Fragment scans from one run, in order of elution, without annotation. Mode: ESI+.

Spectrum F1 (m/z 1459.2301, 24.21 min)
#Ion m/z,RA
1162.0377,107
1235.4071,74
1236.1689,135
1248.0707,49
1249.1583,89
1250.0953,290
1323.2920,125
1324.0873,520
1336.5082,93
1337.3412,259
1338.1605,1000
1353.2849,140
1354.1726,302
1411.2731,101
1412.1493,629
1426.0172,130
1428.0675,169
1444.1194,144

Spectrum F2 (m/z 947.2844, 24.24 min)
#Ion m/z,RA
503.2378,169
617.5653,214
665.1891,381
715.7421,187
757.6853,215
831.8738,290
860.0338,295
872.5302,383
889.2928,129
907.4170,469
910.7852,522
911.5391,296
912.3952,454
919.6290,134
920.5798,255
922.8954,307
928.6786,1000
929.7816,294

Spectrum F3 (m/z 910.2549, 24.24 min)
#Ion m/z,RA
281.0038,75
283.0516,86
341.1417,114
342.0834,140
342.9690,186
355.0534,306
356.0662,378
357.0867,530
358.1128,182
359.0669,200
429.0713,469
430.1418,527
431.0778,1000
432.0715,412
433.0372,360
504.9767,92
506.0862,83
893.3402,139

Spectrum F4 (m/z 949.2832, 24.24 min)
#Ion m/z,RA
473.1300,286
580.4760,286
680.5392,360
845.4898,1000
876.0644,421
891.7319,334
898.5295,308
905.8804,528
908.7701,781
914.8030,257
915.7562,525
917.8070,325
922.9601,712
924.2014,701
930.9335,554
931.7076,478
935.8513,431
939.8026,607

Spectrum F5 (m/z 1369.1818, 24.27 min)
#Ion m/z,RA
1247.9493,35
1248.9641,189
1336.8933,1000
1352.7788,110

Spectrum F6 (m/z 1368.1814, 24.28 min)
#Ion m/z,RA
1159.0033,39
1173.0220,40
1246.9830,234
1334.9894,1000
1350.9153,109

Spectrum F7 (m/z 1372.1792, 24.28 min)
#Ion m/z,RA
1162.9883,36
1249.9954,74
1250.9858,252
1338.4354,311
1339.0797,1000
1354.4265,64
1355.0717,111

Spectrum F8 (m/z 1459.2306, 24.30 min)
#Ion m/z,RA
1161.0968,72
1175.0719,47
1233.8810,50
1235.0122,161
1248.8922,255
1263.1606,92
1322.0262,80
1323.0450,542
1335.3992,61
1336.9486,1000
1352.0399,38
1353.0219,253
1410.4673,107
1411.0752,342
1425.1140,279
1427.1173,167
1443.0780,136

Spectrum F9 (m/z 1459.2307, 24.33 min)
#Ion m/z,RA
1160.0873,87
1174.0038,69
1233.9908,204
1247.0070,81
1247.9908,297
1262.1442,66
1321.1986,84
1322.0023,442
1334.9189,133
1336.0111,1000
1351.4520,111
1352.1061,202
1409.1072,55
1410.1929,469
1424.1641,230
1425.4679,48
1426.1345,67
1442.1582,68

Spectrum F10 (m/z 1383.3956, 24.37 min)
#Ion m/z,RA
341.0623,92
355.1318,437
356.0986,128
357.0910,84
371.1099,61
429.0815,343
430.1494,147
431.1494,91
503.0290,108
504.0056,108
505.1729,110
577.1489,51
1113.3259,54
1319.2465,50
1333.8074,206
1334.6075,380
1335.2887,1000
1349.1761,363

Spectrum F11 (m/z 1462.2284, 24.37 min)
#Ion m/z,RA
1163.1332,80
1237.0709,176
1248.9935,64
1250.0441,106
1251.1918,248
1324.3052,137
1325.1125,483
1337.0684,82
1338.2379,330
1339.1907,1000
1354.2869,107
1355.2319,213
1412.5277,191
1413.2538,343
1427.0735,453
1429.1610,158
1444.4508,65
1445.2537,84

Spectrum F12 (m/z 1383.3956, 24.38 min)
#Ion m/z,RA
281.1371,64
325.0602,97
341.0838,244
342.1571,82
355.0575,568
356.1060,134
429.0752,737
430.1921,278
445.1745,181
503.1302,321
504.1473,138
577.2231,78
578.0834,61
1332.4082,354
1333.6421,871
1334.4613,1000
1347.9219,209
1348.5322,215

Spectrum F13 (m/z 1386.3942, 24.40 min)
#Ion m/z,RA
341.0621,167
355.0517,241
356.1529,265
357.0087,135
358.0675,83
371.0576,81
429.0381,373
430.0715,190
431.1162,221
432.0654,79
503.0667,170
504.1850,119
505.2827,73
1099.2374,73
1334.9685,110
1336.4270,637
1337.3854,1000
1351.4299,436

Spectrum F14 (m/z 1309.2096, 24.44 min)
#Ion m/z,RA
1101.0640,57
1115.1569,44
1188.2777,71
1189.1093,215
1277.0475,1000
1293.1624,124

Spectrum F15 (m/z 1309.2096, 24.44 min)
#Ion m/z,RA
1100.0151,74
1114.0785,72
1187.1586,66
1188.0624,329
1275.4679,249
1276.1025,1000
1291.2449,32
1292.1104,148

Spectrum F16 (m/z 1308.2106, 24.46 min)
#Ion m/z,RA
1099.1293,130
1113.1655,78
1187.0494,443
1201.2515,34
1274.5764,329
1275.2058,1000
1291.0336,336

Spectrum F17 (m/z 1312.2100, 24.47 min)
#Ion m/z,RA
1103.1261,54
1117.0082,39
1189.0314,39
1190.1011,50
1191.0706,290
1278.9944,1000
1294.5026,41
1295.1971,198

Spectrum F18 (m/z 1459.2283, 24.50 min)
#Ion m/z,RA
1161.1165,65
1174.9827,51
1235.1532,98
1248.1407,65
1249.0792,210
1322.2867,42
1323.1781,167
1335.6036,45
1336.4192,198
1337.1344,1000
1352.4706,74
1353.2012,245
1410.4531,92
1411.1801,211
1424.6320,123
1425.2926,230
1427.2441,68
1443.0284,112

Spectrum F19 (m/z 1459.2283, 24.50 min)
#Ion m/z,RA
1159.9207,79
1173.9755,47
1233.9708,129
1247.0446,57
1247.9498,209
1321.1920,97
1321.9338,250
1334.3695,42
1335.3308,253
1336.0356,1000
1351.0970,56
1351.9637,397
1409.2933,54
1409.9427,356
1423.3982,89
1424.0823,327
1426.0094,86
1442.0048,111

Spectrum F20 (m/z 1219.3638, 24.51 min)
#Ion m/z,RA
281.0406,219
325.0762,410
341.0645,400
342.0398,256
354.9879,1000
356.1406,415
357.1305,244
371.1367,571
372.1250,330
373.1494,337
429.0630,659
430.0769,583
431.2017,467
445.0949,824
446.1041,258
447.0527,377
503.1447,234
520.1498,202

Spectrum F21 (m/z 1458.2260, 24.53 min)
#Ion m/z,RA
1159.0134,59
1173.1036,40
1232.9757,111
1247.0552,291
1261.1167,70
1320.0564,31
1321.0460,278
1333.8506,51
1335.0332,1000
1350.1045,57
1351.0574,317
1408.9432,290
1423.0187,267
1425.1660,65
1441.0504,97

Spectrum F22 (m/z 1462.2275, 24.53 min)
#Ion m/z,RA
1163.0574,47
1176.3810,40
1237.0354,101
1251.0498,190
1265.0410,64
1323.1528,35
1324.2739,97
1325.0867,253
1337.2523,83
1338.2837,334
1339.1074,1000
1354.4609,178
1355.1851,285
1413.0104,379
1426.9478,387
1429.0305,117
1444.5392,48
1445.2601,58

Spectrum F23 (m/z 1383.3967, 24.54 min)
#Ion m/z,RA
325.0790,115
341.0342,103
342.0135,71
355.1500,349
357.1223,105
429.1396,348
430.0821,251
431.1315,177
503.2175,256
579.2675,95
681.1099,56
1126.7542,121
1168.1450,62
1296.0577,290
1333.8932,431
1335.1508,1000
1349.3051,438
1365.9009,68

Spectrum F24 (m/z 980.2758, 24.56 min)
#Ion m/z,RA
147.0655,237
149.0447,463
207.0322,210
221.0841,793
225.0427,378
239.0944,172
266.9989,154
281.0509,1000
285.0094,183
299.0614,465
326.9655,111
341.0173,890
344.9761,108
355.0699,712
359.0283,404
400.9838,136
415.0365,376
429.0875,149

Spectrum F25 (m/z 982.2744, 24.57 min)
#Ion m/z,RA
147.0656,349
149.0448,670
207.0322,254
221.0842,961
225.0428,413
281.0510,1000
282.0512,312
283.0483,245
285.0096,206
299.0616,457
341.0175,823
342.0179,344
343.0155,344
355.0699,652
356.0705,265
357.0674,291
359.0283,405
415.0367,272

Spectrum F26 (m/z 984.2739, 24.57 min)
#Ion m/z,RA
147.0656,442
149.0448,862
221.0842,1000
222.0849,408
223.0806,377
225.0429,472
281.0510,960
282.0515,529
283.0482,676
299.0616,506
341.0175,663
342.0179,518
343.0153,732
355.0698,565
356.0701,420
357.0677,563
361.0258,336
417.0351,305

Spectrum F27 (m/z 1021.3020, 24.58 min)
#Ion m/z,RA
576.1092,886
663.9731,480
681.1658,309
719.7527,507
750.9891,362
877.6461,266
937.0555,458
961.7384,443
963.4656,491
977.7645,1000
978.7164,333
984.7661,318
985.5075,451
987.5934,764
992.5485,946
1000.6094,285
1002.7467,301
1009.7906,879

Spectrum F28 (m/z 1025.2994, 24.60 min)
#Ion m/z,RA
357.1806,665
401.0413,296
405.4274,681
504.2132,489
802.9534,550
849.2040,990
886.5497,296
937.0314,553
937.9717,445
961.5553,510
966.8879,431
971.6443,586
980.7919,353
991.4681,1000
993.4398,284
999.7822,303
1007.5396,644
1015.9968,376

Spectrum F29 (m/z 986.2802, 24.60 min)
#Ion m/z,RA
147.0656,440
149.0449,940
221.0843,919
222.0848,493
223.0810,745
225.0431,480
281.0511,771
282.0515,584
283.0484,982
284.0492,409
301.0592,478
341.0175,426
342.0179,506
343.0156,1000
344.0158,550
345.0133,427
357.0676,812
358.0678,442

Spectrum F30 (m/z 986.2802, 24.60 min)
#Ion m/z,RA
281.0909,497
282.0117,399
283.0449,679
284.0471,291
343.0441,301
357.1002,475
358.0844,293
429.0893,382
430.1086,503
431.0951,1000
432.1018,897
433.0755,527
504.1490,396
505.1137,747
506.1040,826
507.1107,565
508.0983,310
968.1685,348

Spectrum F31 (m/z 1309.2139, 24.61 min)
#Ion m/z,RA
1025.5769,31
1027.1707,31
1100.2760,33
1101.1292,195
1115.1118,105
1188.2257,181
1189.1470,786
1203.3101,66
1277.0016,1000
1293.0192,715

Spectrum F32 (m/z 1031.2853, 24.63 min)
#Ion m/z,RA
590.4120,391
808.9432,527
910.0464,689
914.8265,545
935.6186,375
940.7754,675
952.5118,432
971.6976,463
985.9946,911
988.5811,426
990.5717,277
995.6542,858
996.8456,326
998.3333,1000
1001.0689,994
1011.9690,383
1012.8658,700
1023.4794,409

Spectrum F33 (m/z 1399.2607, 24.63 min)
#Ion m/z,RA
1100.0344,42
1100.8804,88
1115.0071,67
1175.0090,153
1188.1505,119
1189.0719,260
1262.4017,84
1263.1071,182
1276.0457,233
1277.0883,1000
1292.8519,347
1350.4750,122
1351.1815,206
1364.3792,79
1365.0723,202
1366.5540,86
1367.2362,101
1383.0685,106

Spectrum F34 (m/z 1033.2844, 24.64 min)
#Ion m/z,RA
699.5370,69
972.9633,68
973.7768,113
979.7385,71
983.9248,319
984.8799,247
989.7479,62
991.4276,74
997.0405,80
997.7932,218
999.4551,875
1000.3967,1000
1001.2107,188
1014.7211,122
1015.8120,408
1016.8605,84
1021.8058,137
1025.8250,81

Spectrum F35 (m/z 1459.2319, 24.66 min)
#Ion m/z,RA
1161.0703,57
1174.9717,90
1248.3131,98
1248.9933,368
1263.1299,194
1323.0093,186
1335.1830,75
1336.3599,270
1337.0283,1000
1352.2789,90
1352.9985,310
1402.6639,59
1410.4103,69
1411.0701,240
1424.3853,200
1425.1168,451
1426.8375,119
1442.9838,153

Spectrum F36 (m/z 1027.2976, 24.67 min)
#Ion m/z,RA
281.0483,256
355.0175,218
402.0607,284
609.8309,376
671.0723,234
802.8414,375
805.0042,412
866.0789,272
938.9298,1000
940.1020,543
942.1071,301
977.0820,223
982.6891,372
985.2961,336
994.1097,634
997.3746,266
998.0792,756
1009.8825,466

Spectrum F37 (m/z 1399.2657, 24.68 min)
#Ion m/z,RA
1100.1248,87
1114.1182,39
1174.0638,121
1187.0934,86
1188.0968,241
1202.3029,41
1261.2520,61
1262.2328,215
1275.3535,252
1276.1832,1000
1291.3781,130
1292.1552,282
1349.5188,86
1350.2610,174
1363.1831,59
1364.2739,200
1366.2061,51
1382.0023,67

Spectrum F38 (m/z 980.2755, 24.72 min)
#Ion m/z,RA
147.0655,276
149.0447,503
207.0323,218
221.0841,783
225.0427,396
239.0946,166
266.9988,190
281.0509,1000
285.0090,216
299.0615,450
326.9659,117
341.0175,917
344.9758,106
355.0699,753
359.0283,454
400.9849,171
415.0365,365
429.0884,207

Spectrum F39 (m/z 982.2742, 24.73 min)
#Ion m/z,RA
147.0652,288
149.0448,758
207.0324,279
221.0846,876
225.0426,387
239.0955,234
281.0512,1000
282.0518,312
283.0484,296
299.0617,467
341.0175,936
342.0176,310
343.0152,321
355.0696,594
356.0700,304
357.0692,280
359.0279,375
415.0369,281

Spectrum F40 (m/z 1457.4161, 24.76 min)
#Ion m/z,RA
327.0598,167
341.0876,125
355.1168,438
357.0656,158
429.1331,452
430.1780,176
502.9577,221
504.1570,208
505.0096,139
1246.6111,139
1335.0793,529
1350.9480,214
1392.6089,137
1407.6503,399
1408.6384,882
1409.3387,1000
1423.2288,411
1441.2010,124

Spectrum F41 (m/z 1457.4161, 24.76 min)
#Ion m/z,RA
324.9972,53
340.9695,166
341.9737,48
355.0380,365
356.0786,127
415.1033,91
429.0916,523
430.0513,212
445.2433,67
503.1549,278
504.2092,116
873.3818,77
1392.1703,138
1406.3196,217
1407.3264,550
1408.2693,1000
1421.1980,96
1422.2640,229

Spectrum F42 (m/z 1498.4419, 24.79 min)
#Ion m/z,RA
302.7719,224
1233.0577,256
1234.8037,133
1243.1779,231
1336.9795,491
1358.3320,278
1394.7827,149
1409.0642,272
1411.0967,1000
1428.1028,107
1431.8123,255
1438.8229,107
1448.1554,498
1461.4722,136
1466.9861,164
1472.0630,171
1482.8949,181
1485.4028,391

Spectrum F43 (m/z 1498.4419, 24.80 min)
#Ion m/z,RA
876.8617,188
966.0051,95
1145.9688,98
1171.7720,340
1174.0356,290
1233.0787,139
1321.5420,297
1322.2241,475
1405.4840,136
1408.3569,103
1409.1465,199
1410.1515,1000
1433.3206,112
1436.6580,144
1446.9607,215
1450.2639,497
1451.2214,125
1482.0509,141

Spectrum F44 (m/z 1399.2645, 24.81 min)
#Ion m/z,RA
1101.8785,66
1116.1411,53
1176.0098,47
1188.1735,31
1189.1505,54
1189.9718,196
1264.0067,191
1276.4241,71
1277.2822,292
1278.0795,1000
1292.6539,55
1293.3827,81
1294.0957,344
1352.1918,202
1365.9564,132
1367.7909,52
1384.0835,30

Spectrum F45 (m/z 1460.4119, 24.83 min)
#Ion m/z,RA
342.0015,117
355.1596,196
356.0494,107
357.1431,164
429.2502,161
446.1245,143
504.1784,148
1249.2051,300
1263.2655,143
1335.6520,147
1336.5879,583
1337.3190,1000
1352.4204,197
1353.2595,331
1410.1069,160
1410.7227,287
1411.3839,683
1425.1980,525

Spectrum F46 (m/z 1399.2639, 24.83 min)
#Ion m/z,RA
1100.9019,50
1115.0129,61
1174.8372,92
1187.1716,33
1188.1196,82
1189.0367,271
1203.1053,50
1262.9645,208
1275.0863,49
1276.1799,209
1277.0913,1000
1292.3907,111
1293.1023,350
1351.0089,177
1364.3464,45
1365.0768,179
1366.9686,58

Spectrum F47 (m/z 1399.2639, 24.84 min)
#Ion m/z,RA
1100.0999,42
1174.0822,56
1187.2323,116
1188.0509,245
1202.1144,46
1262.0631,158
1275.0146,177
1276.1035,1000
1290.7987,40
1292.0074,388
1293.0844,36
1310.8937,58
1349.2943,40
1350.2467,171
1363.6422,36
1364.3169,172
1366.1101,49
1381.9495,38

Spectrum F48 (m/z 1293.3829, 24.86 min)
#Ion m/z,RA
280.9736,239
324.9435,420
327.0448,169
340.9402,263
342.9292,240
355.1465,966
356.1287,440
357.1074,195
371.1332,950
372.1740,309
373.1578,330
429.2501,588
430.0756,445
431.1417,564
445.0968,1000
446.1508,311
519.0827,216
1278.0332,171

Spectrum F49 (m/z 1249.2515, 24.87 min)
#Ion m/z,RA
1041.1549,90
1054.3738,31
1055.1930,112
1128.2762,70
1129.1571,346
1142.5009,33
1143.2072,133
1201.1669,310
1215.4535,37
1216.6207,315
1217.2506,1000
1233.1254,337

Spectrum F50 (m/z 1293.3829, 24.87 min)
#Ion m/z,RA
281.1614,167
299.0748,132
325.0491,303
327.0051,141
341.0102,493
341.9862,177
355.1502,737
356.0892,463
371.0055,1000
372.0745,276
429.1068,582
430.0630,370
445.1259,826
446.0661,321
503.0854,262
519.1364,250
1204.9504,150
1276.8835,147

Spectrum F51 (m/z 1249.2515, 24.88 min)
#Ion m/z,RA
966.1468,31
1039.9972,98
1054.1617,105
1127.3391,83
1128.1119,284
1142.1865,96
1199.6962,37
1200.3741,168
1216.0342,1000
1232.0787,253

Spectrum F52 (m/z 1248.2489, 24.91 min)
#Ion m/z,RA
965.0190,54
1039.1176,100
1053.0079,86
1127.0225,359
1141.2800,113
1160.1040,44
1199.1970,82
1213.9719,55
1215.1063,1000
1230.1169,43
1231.1494,289

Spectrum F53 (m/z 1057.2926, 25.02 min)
#Ion m/z,RA
266.9376,158
280.9947,441
282.0324,252
283.0353,230
340.9794,165
355.0273,1000
356.0286,775
357.0412,611
358.0059,247
429.0380,415
430.0136,405
431.0247,417
432.1331,163
503.0644,292
504.0752,374
505.0735,361
506.1245,243
1040.1077,363

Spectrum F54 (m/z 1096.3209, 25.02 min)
#Ion m/z,RA
839.7773,545
1052.5941,823
1053.7122,256
1054.9564,297
1067.4926,234
1074.9430,1000
1078.7469,276
1079.8811,796
1085.5518,103

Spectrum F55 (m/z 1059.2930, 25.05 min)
#Ion m/z,RA
280.9986,358
282.0176,289
283.0075,304
343.0142,158
355.0425,585
356.0470,645
357.0426,1000
358.0264,573
359.0869,265
429.0641,207
430.0289,295
431.0543,517
432.1260,351
504.0869,219
505.0668,414
506.0738,323
507.1233,169
1042.0857,452

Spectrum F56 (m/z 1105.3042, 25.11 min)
#Ion m/z,RA
975.1749,238
1038.5792,572
1044.1191,458
1057.6285,234
1059.7043,398
1061.6576,490
1064.3901,743
1070.5449,169
1072.7789,688
1074.8790,1000
1076.8511,320
1077.9052,859
1083.7804,220
1085.6252,665
1087.9298,158
1088.7919,821
1094.4785,197
1095.7692,224

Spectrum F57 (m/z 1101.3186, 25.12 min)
#Ion m/z,RA
356.0669,144
430.2030,144
657.0963,255
879.0768,450
939.0353,175
1013.0414,292
1045.4596,309
1054.7947,151
1055.7649,147
1059.6223,141
1064.9622,133
1070.4890,236
1075.8046,1000
1084.6558,124
1087.0259,303
1088.6882,225
1092.3676,160
1095.5662,191

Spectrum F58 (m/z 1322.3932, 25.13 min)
#Ion m/z,RA
163.0596,52
207.0686,82
223.0632,108
237.0792,1000
238.0797,147
281.0511,39
311.0983,46

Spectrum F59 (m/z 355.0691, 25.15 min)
#Ion m/z,RA
267.0201,1000
268.9788,60
284.9890,250
339.0402,71

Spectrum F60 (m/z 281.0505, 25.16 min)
#Ion m/z,RA
81.0650,67
97.0874,41
139.0522,154
150.0615,129
151.0499,258
166.2097,59
169.1663,99
175.2159,59
190.9396,87
205.0795,392
206.0420,756
207.0905,1000
239.0551,129
245.1878,84
263.2448,572
264.1367,220
264.9852,235
266.2101,104

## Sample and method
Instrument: LTQ Velos ETD
Run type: blank
Method: lipidomics LC-MS/MS positive mode
Project: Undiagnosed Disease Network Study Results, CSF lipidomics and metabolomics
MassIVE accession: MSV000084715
